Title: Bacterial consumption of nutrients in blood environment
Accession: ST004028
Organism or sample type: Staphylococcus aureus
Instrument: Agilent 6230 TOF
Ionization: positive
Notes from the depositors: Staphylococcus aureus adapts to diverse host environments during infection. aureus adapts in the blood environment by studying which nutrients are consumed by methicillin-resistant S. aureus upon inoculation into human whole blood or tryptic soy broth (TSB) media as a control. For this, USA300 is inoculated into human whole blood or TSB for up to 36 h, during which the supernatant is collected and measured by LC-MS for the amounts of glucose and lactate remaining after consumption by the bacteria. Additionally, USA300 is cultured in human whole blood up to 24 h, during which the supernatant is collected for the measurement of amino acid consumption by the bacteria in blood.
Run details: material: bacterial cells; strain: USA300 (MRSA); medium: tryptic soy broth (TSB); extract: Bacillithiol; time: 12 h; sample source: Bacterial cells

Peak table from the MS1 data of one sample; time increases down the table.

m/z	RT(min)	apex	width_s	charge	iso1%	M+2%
209.171	0.76	6.5e3	22	-	-	-
319.243	0.76	6.0e3	16	-	-	-
167.096	0.76	5.9e3	7	-	-	-
284.182	0.77	9.3e3	33	-	-	-
377.204	0.77	9.3e3	26	-	-	-
296.153	0.79	9.8e3	5	-	-	-
432.285	0.79	5.7e3	9	-	-	-
458.384	0.81	7.6e3	8	-	-	-
355.234	0.81	6.6e3	9	-	-	-
413.223	0.84	7.1e3	6	-	-	-
524.377	0.84	6.4e3	7	-	-	-
779.497	0.84	5.5e3	11	-	-	-
476.315	0.86	4.2e4	7	-	-	-
516.324	0.86	2.1e4	7	-	-	-
598.382	0.86	2.0e4	8	1	44	-
668.393	0.86	1.6e4	6	-	-	-
538.320	0.86	1.5e4	6	-	-	-
632.447	0.86	1.4e4	7	1	46	32
756.570	0.86	1.3e4	7	1	57	-
555.328	0.86	1.2e4	6	-	-	-
520.346	0.86	1.1e4	25	-	-	-
823.422	0.86	1.0e4	7	1	54	-
595.353	0.86	1.0e4	5	-	-	-
402.189	0.86	6.9e3	6	-	-	-
1137.738	0.86	5.8e3	5	-	-	-
611.370	0.86	5.5e3	5	-	-	-
604.453	0.87	4.6e4	9	1	46	-
487.307	0.87	4.2e4	7	-	-	-
548.367	0.87	4.1e4	6	1	35	-
961.585	0.87	3.9e4	6	1	65	23
616.455	0.87	2.0e4	8	1	42	-
576.417	0.87	1.7e4	9	-	-	-
537.389	0.87	1.6e4	9	1	39	-
812.633	0.87	1.6e4	8	1	57	-
497.276	0.87	1.5e4	9	-	-	-
607.347	0.87	1.4e4	7	-	-	-
560.397	0.87	1.3e4	6	-	-	-
517.350	0.87	1.3e4	8	-	-	-
509.282	0.87	1.1e4	7	-	-	-
561.398	0.87	1.1e4	10	-	-	-
